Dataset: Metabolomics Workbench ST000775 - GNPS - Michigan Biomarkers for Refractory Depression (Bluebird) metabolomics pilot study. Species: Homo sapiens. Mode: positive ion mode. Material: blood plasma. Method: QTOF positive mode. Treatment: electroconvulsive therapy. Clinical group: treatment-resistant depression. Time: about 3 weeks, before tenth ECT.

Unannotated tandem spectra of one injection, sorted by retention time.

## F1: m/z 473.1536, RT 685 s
{"mz_array": [116.969, 134.978, 152.990, 195.036, 201.059, 237.084, 279.094, 279.106, 413.266], "intensity_array": [185, 43, 35, 826, 24, 999, 66, 45, 23]}

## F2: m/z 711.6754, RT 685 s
{"mz_array": [59.062, 81.088, 100.113], "intensity_array": [999, 104, 77]}

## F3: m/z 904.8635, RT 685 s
{"mz_array": [575.498, 577.516, 602.515, 603.532, 604.537, 605.547, 607.542, 607.597, 631.564, 631.599, 633.605, 887.784, 887.812, 901.920], "intensity_array": [28, 58, 31, 556, 145, 999, 25, 63, 62, 57, 31, 34, 33, 20]}

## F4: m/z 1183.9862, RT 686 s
{"mz_array": [429.373, 430.376, 445.367, 503.422, 1183.993], "intensity_array": [888, 39, 300, 24, 999]}

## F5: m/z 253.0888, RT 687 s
{"mz_array": [59.063, 88.938, 114.952, 116.969, 134.978, 152.990, 195.037, 253.089], "intensity_array": [457, 31, 29, 801, 74, 31, 999, 133]}

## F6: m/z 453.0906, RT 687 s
{"mz_array": [217.018, 259.064, 453.093], "intensity_array": [306, 999, 312]}

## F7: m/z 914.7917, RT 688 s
{"mz_array": [165.091, 429.370, 486.430, 914.790], "intensity_array": [190, 140, 315, 999]}

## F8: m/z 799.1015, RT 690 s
{"mz_array": [217.018, 393.037, 411.046, 587.061, 605.070, 799.101], "intensity_array": [629, 29, 999, 46, 329, 165]}

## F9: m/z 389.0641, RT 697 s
{"mz_array": [116.969, 134.979, 152.990, 195.037, 371.054, 389.066], "intensity_array": [294, 40, 22, 999, 204, 69]}

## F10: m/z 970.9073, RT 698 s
{"mz_array": [369.352, 585.494, 599.512, 601.517, 603.533, 647.621, 669.607, 671.632, 673.647, 675.656, 697.639, 845.528, 953.875, 953.932, 967.802], "intensity_array": [89, 37, 44, 191, 34, 37, 36, 908, 999, 47, 242, 34, 439, 51, 37]}

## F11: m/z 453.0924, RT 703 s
{"mz_array": [217.018, 259.064, 453.096], "intensity_array": [296, 999, 292]}

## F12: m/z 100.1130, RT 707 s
{"mz_array": [53.042, 55.058, 83.088, 100.114], "intensity_array": [35, 999, 724, 612]}

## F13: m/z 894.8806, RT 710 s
{"mz_array": [509.488, 537.518, 550.627, 551.500, 565.561, 579.539, 593.578, 621.615, 649.639, 649.664, 859.685, 877.866], "intensity_array": [22, 24, 32, 94, 70, 33, 145, 999, 34, 55, 20, 129]}

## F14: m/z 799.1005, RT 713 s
{"mz_array": [217.018, 393.036, 411.046, 587.063, 605.070, 799.100], "intensity_array": [599, 33, 999, 38, 298, 156]}

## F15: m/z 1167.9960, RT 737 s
{"mz_array": [429.373, 430.379, 445.367, 503.419, 1167.997], "intensity_array": [999, 21, 359, 44, 726]}

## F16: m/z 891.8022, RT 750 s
{"mz_array": [59.063, 591.506, 591.545, 592.537, 603.545, 604.535, 618.542, 623.495, 743.450, 747.496, 806.564, 806.601, 809.583, 809.609, 831.513, 831.842, 833.581, 891.804], "intensity_array": [49, 6, 14, 34, 18, 14, 6, 6, 13, 11, 43, 5, 28, 18, 7, 9, 15, 999]}

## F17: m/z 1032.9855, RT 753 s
{"mz_array": [577.515, 731.693, 733.702, 759.717, 761.731, 1032.983], "intensity_array": [272, 8, 266, 347, 9, 999]}

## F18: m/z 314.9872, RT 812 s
{"mz_array": [59.063, 98.976, 128.957, 134.998, 149.062, 150.968, 150.978, 159.035, 194.961, 195.003, 217.013, 219.049, 227.025, 232.937, 232.993, 239.237, 242.200, 254.973, 254.999, 255.045, 255.072, 256.965, 271.021, 280.237, 284.963, 298.256, 298.279, 314.991], "intensity_array": [60, 75, 44, 24, 52, 25, 23, 67, 31, 34, 24, 24, 92, 44, 205, 25, 29, 160, 91, 55, 33, 160, 34, 61, 34, 77, 85, 999]}

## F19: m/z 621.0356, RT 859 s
{"mz_array": [195.036, 217.017, 232.988, 239.000, 324.907, 396.995, 427.012, 427.237, 445.031, 458.919, 473.002, 473.912, 500.926, 516.936, 516.979, 526.892, 534.978, 542.925, 560.847, 560.902, 560.938, 561.000, 561.029, 561.232, 603.029, 603.060, 612.880, 621.039], "intensity_array": [35, 125, 275, 41, 157, 73, 804, 41, 88, 29, 163, 29, 30, 46, 133, 88, 31, 47, 83, 99, 174, 138, 87, 63, 373, 78, 58, 999]}

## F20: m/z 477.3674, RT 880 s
{"mz_array": [59.063, 116.968, 195.036, 217.018, 223.023, 232.984, 254.890, 259.069, 269.037, 283.207, 283.224, 298.881, 314.983, 345.096, 356.929, 356.974, 357.000, 365.107, 372.948, 372.981, 373.000, 416.952, 416.983, 417.056, 417.137, 442.312, 460.274, 477.370], "intensity_array": [330, 45, 196, 176, 137, 42, 37, 37, 68, 46, 70, 72, 118, 179, 113, 69, 104, 79, 160, 44, 62, 52, 244, 483, 80, 48, 89, 999]}

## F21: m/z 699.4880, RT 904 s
{"mz_array": [120.969, 579.534, 601.514, 639.179, 639.214, 699.491], "intensity_array": [7, 230, 266, 12, 7, 999]}

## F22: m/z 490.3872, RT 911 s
{"mz_array": [59.064, 83.089, 100.114, 116.969, 195.034, 196.040, 237.082, 238.086, 253.085, 256.963, 295.139, 296.131, 296.143, 296.194, 296.223, 325.993, 342.013, 360.028, 369.942, 427.018, 430.022, 432.108, 432.125, 455.324, 455.354, 473.340, 490.393], "intensity_array": [44, 31, 519, 82, 440, 187, 630, 647, 50, 17, 86, 72, 113, 27, 36, 19, 29, 40, 20, 65, 174, 82, 55, 34, 45, 23, 999]}

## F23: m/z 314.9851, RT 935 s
{"mz_array": [59.068, 98.977, 105.036, 116.968, 134.990, 150.966, 154.933, 159.035, 194.964, 195.124, 214.950, 227.032, 232.990, 242.187, 254.973, 255.030, 255.044, 255.072, 256.964, 274.972, 279.236, 284.959, 297.200, 297.247, 298.169, 298.237, 298.272, 314.989], "intensity_array": [74, 146, 59, 97, 59, 79, 64, 89, 192, 63, 56, 77, 395, 119, 72, 82, 61, 133, 297, 64, 85, 205, 110, 66, 110, 232, 110, 999]}

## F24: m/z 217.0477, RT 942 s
{"mz_array": [54.988, 71.954, 97.992, 98.976, 157.021, 158.013, 176.022], "intensity_array": [54, 44, 53, 999, 88, 965, 42]}

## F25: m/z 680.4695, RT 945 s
{"mz_array": [439.200, 495.265, 551.327, 607.387, 663.450, 680.477], "intensity_array": [53, 223, 262, 327, 999, 169]}

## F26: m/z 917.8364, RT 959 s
{"mz_array": [59.064, 195.035, 723.635, 822.462, 822.496, 832.575, 882.575, 917.823], "intensity_array": [62, 6, 8, 13, 5, 27, 7, 999]}

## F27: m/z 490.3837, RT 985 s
{"mz_array": [59.063, 83.086, 89.060, 100.113, 116.969, 195.036, 196.041, 207.108, 237.083, 238.047, 238.086, 253.096, 254.095, 257.028, 295.128, 296.139, 342.017, 385.946, 385.996, 427.003, 429.990, 431.113, 432.114, 455.326, 455.345, 473.410, 490.387], "intensity_array": [22, 26, 20, 506, 94, 440, 275, 38, 723, 32, 659, 17, 50, 101, 45, 153, 107, 41, 72, 43, 130, 22, 153, 62, 78, 34, 999]}

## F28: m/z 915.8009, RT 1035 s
{"mz_array": [59.063, 195.037, 253.087, 575.493, 616.465, 679.490, 689.812, 707.756, 721.429, 721.454, 721.485, 721.528, 721.587, 741.801, 749.878, 751.879, 770.811, 771.747, 808.590, 830.748, 853.879, 855.679, 855.883, 867.634, 876.365, 885.556, 898.496, 915.805], "intensity_array": [74, 12, 35, 9, 15, 10, 10, 11, 8, 32, 77, 29, 21, 11, 8, 11, 8, 16, 20, 20, 9, 27, 38, 9, 9, 9, 9, 999]}

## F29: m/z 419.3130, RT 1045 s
{"mz_array": [57.072, 71.088, 85.103, 116.969, 127.150, 149.025, 167.037, 195.037, 198.965, 217.021, 225.082, 232.974, 238.996, 254.989, 256.964, 256.998, 275.157, 280.920, 293.175, 298.959, 299.012, 314.984, 332.989, 358.950, 359.024, 384.318, 402.355, 419.311], "intensity_array": [61, 111, 108, 55, 82, 640, 52, 211, 59, 67, 63, 88, 52, 61, 64, 103, 94, 70, 125, 76, 160, 999, 72, 241, 55, 82, 57, 797]}

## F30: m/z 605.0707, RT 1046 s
{"mz_array": [217.018, 411.046, 605.076], "intensity_array": [999, 846, 114]}

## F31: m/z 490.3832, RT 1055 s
{"mz_array": [100.113, 116.968, 134.978, 195.035, 196.039, 237.086, 238.089, 253.088, 256.989, 282.032, 295.134, 296.136, 342.015, 360.029, 369.905, 385.996, 405.145, 427.014, 429.995, 430.155, 431.173, 432.106, 432.132, 446.061, 455.272, 455.355, 473.166, 473.278], "intensity_array": [711, 163, 63, 567, 473, 999, 975, 87, 66, 80, 82, 200, 202, 104, 66, 67, 110, 169, 113, 106, 135, 256, 71, 173, 117, 73, 74, 82]}

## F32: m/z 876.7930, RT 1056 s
{"mz_array": [265.252, 575.495, 576.500, 577.516, 578.509, 579.525, 603.531, 605.545, 772.865, 816.725, 841.756, 859.765, 876.796], "intensity_array": [13, 16, 20, 480, 14, 19, 294, 15, 10, 14, 10, 26, 999]}

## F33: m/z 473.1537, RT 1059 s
{"mz_array": [116.969, 134.978, 195.037, 232.980, 237.083, 279.094, 308.958, 390.973, 412.888, 412.967, 413.061, 413.261, 473.155], "intensity_array": [170, 29, 804, 25, 999, 108, 37, 104, 25, 44, 25, 42, 222]}

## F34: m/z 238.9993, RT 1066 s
{"mz_array": [59.054, 77.039, 80.948, 98.976, 100.976, 105.034, 116.969, 117.972, 118.930, 135.981, 152.892, 154.994, 159.027, 160.030, 160.985, 161.004, 161.043, 163.076, 180.979, 181.093, 195.034, 196.042, 197.041, 221.063, 221.127, 221.145, 222.155, 238.999], "intensity_array": [9, 17, 43, 40, 10, 87, 237, 62, 9, 11, 9, 15, 13, 21, 18, 18, 10, 168, 209, 11, 23, 104, 144, 26, 9, 12, 14, 999]}

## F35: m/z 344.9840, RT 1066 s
{"mz_array": [104.993, 138.968, 165.005, 180.977, 181.014, 196.969, 199.026, 225.010, 240.945, 241.074, 262.983, 263.017, 285.051, 285.064, 328.080, 344.985], "intensity_array": [293, 33, 25, 91, 348, 26, 109, 98, 37, 65, 999, 52, 21, 40, 145, 908]}

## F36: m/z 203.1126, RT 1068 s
{"mz_array": [59.063, 82.010, 82.999, 84.000, 100.985, 101.009, 101.952, 101.971, 102.965, 111.004, 119.022, 125.024, 125.073, 142.977, 143.020, 143.057, 144.078, 155.081, 161.030, 161.066, 161.973, 162.013, 167.081, 170.114, 173.116, 185.094, 186.113], "intensity_array": [25, 26, 976, 26, 42, 999, 136, 65, 29, 149, 65, 55, 60, 30, 375, 818, 21, 62, 63, 171, 77, 22, 37, 33, 38, 25, 24]}

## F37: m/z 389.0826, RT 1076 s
{"mz_array": [116.969, 134.979, 195.036, 371.054], "intensity_array": [303, 42, 999, 224]}

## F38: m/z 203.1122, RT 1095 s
{"mz_array": [82.999, 95.062, 96.070, 98.979, 101.009, 101.969, 102.967, 109.077, 111.003, 112.005, 119.021, 125.025, 125.048, 125.074, 131.075, 139.093, 142.034, 143.019, 143.055, 155.077, 161.032, 161.067, 162.005, 167.078, 173.113, 185.094, 203.114], "intensity_array": [999, 24, 28, 39, 959, 34, 91, 41, 78, 23, 62, 34, 24, 41, 25, 20, 27, 387, 722, 56, 61, 231, 41, 76, 56, 41, 153]}

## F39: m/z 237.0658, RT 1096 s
{"mz_array": [88.938, 98.977, 114.952, 116.969, 134.979, 152.989, 158.997, 159.032, 195.036, 219.057], "intensity_array": [67, 268, 44, 999, 88, 30, 159, 77, 955, 28]}

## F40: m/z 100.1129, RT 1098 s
{"mz_array": [53.041, 55.057, 71.953, 83.087, 100.114], "intensity_array": [36, 999, 22, 792, 685]}

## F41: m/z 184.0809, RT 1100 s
{"mz_array": [82.999, 101.010, 111.005, 119.017, 124.025, 125.106, 125.118, 142.038, 143.021, 143.038, 143.056, 161.029, 161.070, 184.083], "intensity_array": [999, 742, 190, 48, 619, 26, 52, 129, 99, 70, 490, 30, 125, 183]}

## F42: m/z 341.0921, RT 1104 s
{"mz_array": [98.977, 152.060, 154.935, 158.903, 158.996, 160.991, 165.072, 167.086, 172.946, 182.098, 196.946, 214.953, 219.020, 220.943, 221.018, 221.033, 229.036, 236.934, 251.041, 256.958, 258.966, 260.955, 265.072, 280.931, 280.982, 296.898, 296.958, 341.095], "intensity_array": [120, 39, 56, 45, 95, 46, 28, 32, 48, 33, 55, 240, 36, 123, 83, 36, 76, 53, 31, 39, 79, 83, 36, 61, 33, 42, 185, 999]}

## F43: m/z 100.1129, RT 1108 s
{"mz_array": [53.041, 55.057, 83.087, 100.113], "intensity_array": [29, 999, 737, 739]}

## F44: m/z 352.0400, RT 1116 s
{"mz_array": [98.976, 132.891, 146.874, 148.891, 172.923, 175.961, 190.939, 208.864, 231.945, 232.983, 250.992, 274.936, 292.018, 292.948, 293.007, 311.013, 317.210, 335.272, 335.290, 352.041], "intensity_array": [21, 24, 248, 267, 21, 28, 59, 31, 32, 999, 202, 97, 73, 36, 766, 122, 28, 24, 29, 122]}

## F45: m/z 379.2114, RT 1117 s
{"mz_array": [98.976, 149.025, 154.933, 172.945, 196.944, 198.957, 214.954, 216.950, 232.964, 256.964, 256.999, 257.969, 258.964, 274.972, 275.013, 276.977, 319.001], "intensity_array": [30, 43, 92, 60, 143, 22, 999, 20, 59, 238, 120, 55, 316, 25, 65, 36, 78]}

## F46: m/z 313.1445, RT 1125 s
{"mz_array": [59.064, 91.056, 98.975, 112.927, 118.086, 121.029, 149.024, 186.891, 192.915, 192.929, 193.922, 205.086, 210.889, 228.903, 239.068, 250.973, 253.105, 254.916, 270.914, 271.945, 278.198, 278.207, 284.100, 289.955, 295.239, 296.196, 296.224, 313.143], "intensity_array": [55, 884, 56, 70, 24, 48, 999, 65, 24, 38, 40, 274, 54, 64, 89, 27, 59, 27, 59, 176, 28, 23, 26, 23, 29, 29, 41, 348]}
